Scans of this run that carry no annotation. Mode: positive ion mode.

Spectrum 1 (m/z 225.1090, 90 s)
225.1098:100 207.1361:22 206.0736:31 203.0944:16 189.1235:14 183.0957:22 181.1228:17 156.0747:14 151.0735:17 149.1371:15 149.0959:17 141.9576:15 138.1150:15 107.0876:14

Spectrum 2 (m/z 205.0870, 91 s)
189.1071:43 188.0731:100 187.0932:64 186.1145:47 186.0792:40 184.0913:36 169.0941:39 158.1154:34 151.0794:36 127.0728:43 123.0788:58 107.0866:42 98.1036:41 95.0869:85

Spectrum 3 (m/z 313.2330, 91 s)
313.2336:100 275.2071:28 269.1297:24 249.1035:25 232.0964:26 195.1001:25 184.0616:26 183.0999:74 181.0585:26 180.0835:29 171.0411:25 153.0518:43 121.0952:23 114.0895:39

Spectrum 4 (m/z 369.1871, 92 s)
241.0916:34 214.0905:44 211.0935:41 210.0737:34 209.1049:29 209.0771:93 207.0615:34 201.0822:38 199.0996:28 193.0837:29 183.0997:100 181.0855:41 141.0935:29 129.0652:43

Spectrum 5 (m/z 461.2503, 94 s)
408.2238:25 329.1115:22 302.1429:33 301.1391:61 300.0956:21 298.0843:21 273.0909:22 205.9806:21 183.0991:100 181.0829:21 181.0615:24 181.0213:21 173.0780:21 141.0842:26

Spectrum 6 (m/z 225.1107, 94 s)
225.1113:100 207.1339:15 206.0806:16 190.1204:15 185.0982:15 183.1057:16 179.0600:21 171.1038:15 166.0807:15 157.0725:17 126.9645:17 125.0587:17 99.0434:21 97.0630:15

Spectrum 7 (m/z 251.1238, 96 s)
251.1238:100 235.0863:17 233.1521:13 218.1208:15 215.1070:14 207.1691:17 197.0488:15 193.1391:13 190.9681:17 182.0149:19 180.0942:13 106.0462:16 97.0640:25 85.0678:13

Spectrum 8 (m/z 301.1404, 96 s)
301.1386:100 299.1112:22 241.0710:24 235.0924:19 211.1367:22 200.0547:24 197.1382:20 194.1655:20 179.0366:20 171.1244:19 170.9788:19 159.0193:23 126.9689:19 125.0963:21

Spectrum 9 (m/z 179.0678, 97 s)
179.0695:100 171.0859:24 165.0086:24 159.0668:25 159.0443:22 158.0755:23 157.0548:22 148.0539:32 143.9916:22 127.0495:26 118.0431:23 117.0581:26 97.0373:30 93.0718:31

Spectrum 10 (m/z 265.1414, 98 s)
265.1404:100 248.0473:34 211.1424:35 201.0937:35 199.0856:33 193.0837:33 187.0732:58 183.1001:35 179.0818:32 174.1098:36 171.0892:33 158.0187:37 107.0825:35 99.0432:33

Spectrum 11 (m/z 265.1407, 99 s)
265.1420:78 241.0491:77 203.0519:66 201.0750:76 192.0546:55 191.1039:84 180.0857:54 179.0843:64 174.0730:69 173.1012:51 155.0654:100 142.9794:57 139.0066:67 112.9984:54

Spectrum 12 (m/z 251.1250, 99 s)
251.1280:100 235.1105:30 230.1710:34 220.0863:34 194.0878:29 172.0826:29 161.1294:29 152.0623:32 151.0686:31 143.1092:28 126.1011:30 115.0790:32 107.0927:30 85.1007:31

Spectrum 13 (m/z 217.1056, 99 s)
217.1073:100 198.1106:45 194.9430:35 185.0771:35 183.0995:37 171.9653:37 171.1217:38 165.0877:35 155.1001:54 149.0788:37 144.0583:40 141.1005:55 109.0603:35 88.9582:39

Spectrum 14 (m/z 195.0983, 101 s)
195.0968:100 186.0683:42 181.0317:33 176.0326:39 175.0553:40 172.0513:36 171.0774:33 168.0331:51 163.0302:36 159.0818:42 155.0654:38 154.0643:41 136.0526:33 133.0892:36

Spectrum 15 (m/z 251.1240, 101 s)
251.1228:100 192.9925:22 180.0893:19 172.0774:29 160.0788:25 157.0985:19 154.0890:25 154.0594:19 143.1078:21 133.1075:20 131.0467:20 125.0984:19 107.0845:24 99.0787:19

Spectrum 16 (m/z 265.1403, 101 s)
265.1395:100 249.0281:59 242.1337:39 241.1015:40 209.1137:49 200.1163:40 186.9860:40 173.0986:41 167.1092:34 165.0851:33 158.0678:36 110.1050:41 106.0526:35 97.0999:34

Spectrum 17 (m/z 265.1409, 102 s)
265.1439:100 241.0183:27 231.0979:29 229.0714:27 225.0602:31 223.0459:27 202.0644:35 185.0825:30 183.0999:43 180.0929:31 178.0721:28 169.0216:31 153.0568:35 149.0667:32

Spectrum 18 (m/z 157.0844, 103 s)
157.0866:100 151.0711:15 146.0457:26 140.0822:20 139.0757:30 123.0413:26 121.0952:22 117.0688:18 114.0342:21 113.1105:18 111.0793:38 101.0536:18 97.1039:23 97.0667:18

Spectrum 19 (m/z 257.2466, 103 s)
257.2450:100 239.0699:41 229.1226:34 226.0604:37 220.0864:32 217.0795:33 193.0807:31 170.0804:34 144.1467:32 135.1175:51 133.0998:32 131.0376:35 125.1033:44 99.0442:32

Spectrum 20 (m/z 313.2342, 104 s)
313.2350:100 292.1855:24 277.0140:19 197.1129:21 195.0639:20 183.0995:35 168.0744:21 164.1210:23 159.1194:20 149.0546:19 143.1007:21 122.1102:22 119.0843:25 89.0595:20

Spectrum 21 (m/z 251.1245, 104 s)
251.1259:100 243.0473:29 232.0849:27 212.0881:29 211.1164:44 186.0738:28 183.1054:29 179.0759:31 179.0179:26 165.1286:36 159.0843:30 147.0733:29 137.0447:28 109.1019:27

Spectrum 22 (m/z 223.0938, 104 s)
223.0933:100 213.0854:19 207.1388:22 206.0711:20 191.0945:21 184.0752:23 183.0990:42 181.0506:18 159.0669:20 141.9592:29 141.0888:20 123.0843:22 111.0564:19 95.0850:23

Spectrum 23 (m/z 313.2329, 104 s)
313.2349:100 279.1924:23 275.0655:24 268.1165:22 249.1256:31 211.1714:24 209.0878:22 207.0861:25 187.8326:29 183.0995:56 171.0880:26 121.0646:25 97.1059:25 85.1026:24

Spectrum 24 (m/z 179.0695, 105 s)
179.0685:100 171.0859:51 168.1648:37 168.0488:50 162.0900:45 145.0480:46 145.0289:43 143.1081:73 134.9813:50 123.0458:38 121.0296:55 113.0345:49 98.9819:35 97.9954:53

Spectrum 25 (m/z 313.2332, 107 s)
313.2337:100 277.1832:29 275.2701:29 275.1975:31 257.1820:39 254.0132:30 237.1332:33 211.1657:31 186.9673:29 183.1051:32 180.0858:29 145.1032:31 143.1033:39 94.0449:31

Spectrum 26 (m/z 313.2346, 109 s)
313.2333:100 282.0532:21 263.0817:20 212.1143:18 205.0247:20 199.0988:25 199.0633:20 186.0875:20 183.0972:42 144.0704:19 143.1070:21 123.0811:18 117.0926:20 114.0895:29

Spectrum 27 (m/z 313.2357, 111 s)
313.2338:100 294.1873:25 285.0694:23 255.1486:23 237.1024:27 233.0758:23 226.0964:26 225.2303:27 183.0975:60 182.0819:30 155.0655:24 149.0616:24 122.9752:25 95.0858:24

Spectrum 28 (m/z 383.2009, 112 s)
363.1101:18 253.0192:17 243.0567:30 225.1108:38 225.0664:29 223.0931:100 220.1279:18 211.0915:18 195.0655:17 183.0989:53 181.0788:19 178.1625:18 118.0454:20 105.0311:18

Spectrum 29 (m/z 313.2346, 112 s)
313.2344:100 273.1597:25 266.1787:20 255.2503:17 231.0830:18 227.1260:18 199.0970:22 195.0808:16 183.1007:41 161.1271:17 154.1139:17 149.0571:26 141.1384:18 141.0275:17

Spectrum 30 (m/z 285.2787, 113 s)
285.2766:100 283.1561:25 269.1495:30 262.0605:24 250.1874:26 249.0347:25 244.2298:32 216.0470:27 215.0896:24 209.1411:26 206.0860:24 193.1916:28 149.1348:25 139.1146:27

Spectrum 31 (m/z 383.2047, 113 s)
365.2043:18 350.1172:20 349.1362:18 320.0825:18 260.0786:21 227.0871:23 225.1079:36 223.0943:100 199.0903:26 184.1026:32 183.0999:47 181.0874:29 171.1010:20 154.0275:20

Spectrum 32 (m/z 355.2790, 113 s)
355.2814:49 335.0716:20 333.0984:21 223.0547:20 199.0922:30 198.0632:19 196.1123:26 195.0624:48 194.1184:19 193.0836:19 183.0988:100 149.0159:21 147.0494:18 133.0618:20

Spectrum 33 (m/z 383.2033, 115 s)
305.1862:17 227.1199:16 226.1097:33 225.1109:50 224.0998:49 223.0924:100 213.1143:18 207.1004:22 183.0972:87 171.0880:19 149.1299:19 143.1093:20 100.0787:21 98.0603:22

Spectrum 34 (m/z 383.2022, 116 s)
340.1560:15 262.1214:19 225.1071:64 223.0941:100 214.0992:19 211.0932:22 203.0660:16 199.0631:16 192.0877:16 184.1012:28 183.0985:93 181.0866:22 159.0492:19 98.1075:17

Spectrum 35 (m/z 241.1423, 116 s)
223.1032:68 223.0426:77 216.1315:74 199.0676:67 183.0946:73 171.0878:72 171.0306:62 154.0915:68 152.1211:77 151.0784:100 143.1050:65 123.0803:65 111.0437:90 109.0665:84

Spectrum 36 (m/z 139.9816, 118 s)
139.9786:100 130.0541:30 127.0590:35 126.9576:30 123.0832:31 121.0230:38 120.0430:24 118.0477:29 116.9613:69 113.0957:26 113.0577:23 97.0622:47 95.0872:28 95.0423:24

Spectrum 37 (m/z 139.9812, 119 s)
139.9820:100 127.0503:24 123.0816:43 121.9724:18 121.0712:18 121.0297:19 117.9676:20 116.9672:30 113.0953:19 109.0604:18 97.0650:74 95.0501:23 93.0719:23 91.0575:18

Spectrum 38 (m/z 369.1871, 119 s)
287.1376:20 280.1333:19 223.0940:19 211.0896:44 209.1117:61 209.0779:47 208.0772:20 207.1012:49 183.0972:100 183.0652:19 181.0865:30 162.0824:22 150.0978:20 113.0725:22

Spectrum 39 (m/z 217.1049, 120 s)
217.1074:100 204.0816:34 201.1115:47 198.1470:32 183.1142:37 181.0831:50 156.1418:31 141.0892:38 137.0983:31 127.1077:31 113.0648:38 111.0794:30 101.0596:33 94.0718:34

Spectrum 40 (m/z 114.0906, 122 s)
114.0912:100 110.0696:7 97.0635:10 96.0781:10 87.0392:3 85.0659:11

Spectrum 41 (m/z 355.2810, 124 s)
355.2792:83 335.0679:31 295.0405:28 276.1282:27 197.1119:31 197.0786:39 196.0747:34 195.0915:31 195.0603:46 190.1393:33 183.0988:100 181.0829:42 106.0564:28 104.1061:28

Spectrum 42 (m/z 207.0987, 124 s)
207.0976:94 193.9910:97 190.0862:88 189.1346:74 187.1140:95 181.0480:85 178.0829:86 177.0630:100 171.0620:88 167.1041:100 165.1211:74 160.1041:73 147.0470:83 137.1332:77

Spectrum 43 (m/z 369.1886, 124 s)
350.1878:29 286.0706:28 225.0336:24 212.0911:25 210.0872:25 209.1201:24 209.0767:65 197.0349:25 184.1049:71 183.0995:100 183.0625:29 181.0789:46 130.0836:45 117.0926:30

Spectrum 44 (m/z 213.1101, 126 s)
213.1088:100 184.0941:44 169.0864:34 163.0634:35 162.0065:34 154.1065:41 153.0922:38 151.0539:34 140.0329:34 135.0852:36 120.0867:33 104.0595:36 99.0436:34 81.0297:42

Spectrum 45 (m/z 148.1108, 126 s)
148.1084:100 134.0382:5 130.0111:7 128.0667:15 125.0385:16 121.0669:11 120.8722:4 107.0805:13 105.0698:16 98.9760:12 97.9915:9 83.0863:14

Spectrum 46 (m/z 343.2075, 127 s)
341.1470:9 268.0970:9 211.0934:11 201.0400:11 200.1305:9 197.1577:9 185.1105:10 184.1006:22 183.0979:100 182.0856:8 181.0815:15 167.0657:9 163.0659:11 133.0962:8

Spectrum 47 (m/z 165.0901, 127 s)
152.0477:49 151.0540:37 146.0409:49 143.9988:37 142.9843:36 142.0350:49 138.0964:35 131.0832:46 125.9834:36 125.9605:40 123.0822:53 120.0910:36 109.0645:41 91.0537:100

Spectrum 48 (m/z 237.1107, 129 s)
237.1124:100 222.0669:64 220.1277:68 217.0732:58 211.0269:60 206.1316:62 191.0697:62 185.0285:58 177.0576:66 135.0852:67 131.0513:62 129.0584:79 123.0861:71 95.0870:77

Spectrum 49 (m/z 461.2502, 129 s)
441.0524:35 390.3951:45 382.0576:38 301.1354:81 291.0856:37 283.1137:33 277.0968:35 265.1027:48 249.0784:33 235.0161:37 225.1140:36 212.0650:33 199.1277:35 183.0995:100

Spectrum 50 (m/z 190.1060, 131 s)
190.1057:21 173.0957:24 172.1270:18 167.9795:100 165.9932:26 162.0569:21 155.1050:26 149.9496:25 139.9787:31 130.0863:26 126.9889:20 125.0969:22 113.0999:24 96.0898:19

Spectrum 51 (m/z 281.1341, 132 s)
281.1378:100 265.2542:44 259.0581:28 251.9449:23 249.0626:33 223.1435:26 213.0184:20 205.0853:34 183.1065:21 167.1478:20 150.0281:54 149.0251:39 129.0538:24 82.0241:23

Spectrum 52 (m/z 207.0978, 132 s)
203.1000:50 191.0879:50 190.0788:94 187.0785:51 186.0764:51 177.0363:67 174.8792:80 171.1049:100 167.0711:61 161.1193:52 160.0562:50 147.0785:52 137.0958:48 105.0677:53

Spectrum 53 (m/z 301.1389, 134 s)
301.1390:65 273.1529:49 265.1331:66 233.0726:55 223.1337:53 213.0446:55 198.1526:47 193.1196:49 182.1248:54 168.0461:49 137.0580:100 129.0742:51 109.1018:51 101.0576:51

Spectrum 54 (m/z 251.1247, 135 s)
251.1208:100 243.0937:23 233.1503:27 231.0132:23 222.0194:22 209.0892:28 194.1265:26 194.0905:33 167.0373:22 164.9932:23 153.0961:24 127.0516:30 121.0405:26 108.0846:22

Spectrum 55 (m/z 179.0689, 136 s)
168.0383:100 161.0537:79 159.9707:79 159.0893:90 155.0357:94 152.0696:86 149.0691:83 145.0143:95 143.1078:89 128.0283:79 125.0593:81 121.0667:79 107.0866:92 99.0471:98

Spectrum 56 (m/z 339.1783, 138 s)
339.1797:22 337.0688:15 251.1380:16 206.0916:25 197.1159:14 196.0761:19 195.1044:16 187.0784:16 183.0985:43 181.0853:100 166.1266:15 165.0853:20 139.0724:21 110.0697:16

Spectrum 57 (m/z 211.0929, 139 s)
211.0891:100 195.1071:88 187.0650:86 164.1210:66 157.1819:73 153.0898:74 151.1102:66 149.0522:72 135.1251:99 129.0900:68 107.0887:83 99.0444:96 95.0849:98 95.0462:72

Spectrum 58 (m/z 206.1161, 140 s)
206.1168:100 199.0660:8 191.0971:13 190.0863:11 187.0959:13 183.0758:7 171.0749:8 169.1199:8 169.0892:11 151.0713:8 123.0785:12 119.0887:9 95.0849:15 85.0659:7

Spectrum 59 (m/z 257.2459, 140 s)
257.2438:100 240.1672:39 239.0809:39 221.0874:52 216.1023:39 200.0939:40 196.0676:42 181.1254:41 155.1079:41 151.0760:84 141.0913:58 139.0783:43 129.0542:40 99.1223:38

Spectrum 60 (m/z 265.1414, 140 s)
262.0024:62 227.0809:66 224.1009:88 214.0731:66 209.1096:100 188.0506:66 185.0826:56 184.0508:56 181.0799:57 172.0749:59 164.0574:58 151.0808:61 131.0831:74 112.0558:58

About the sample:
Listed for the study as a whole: Homo sapiens, environmental samples
Acquired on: maXis
Preparation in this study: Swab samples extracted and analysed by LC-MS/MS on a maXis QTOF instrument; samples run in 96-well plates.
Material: house floor surface
Project: Amazon skin and environmental samples
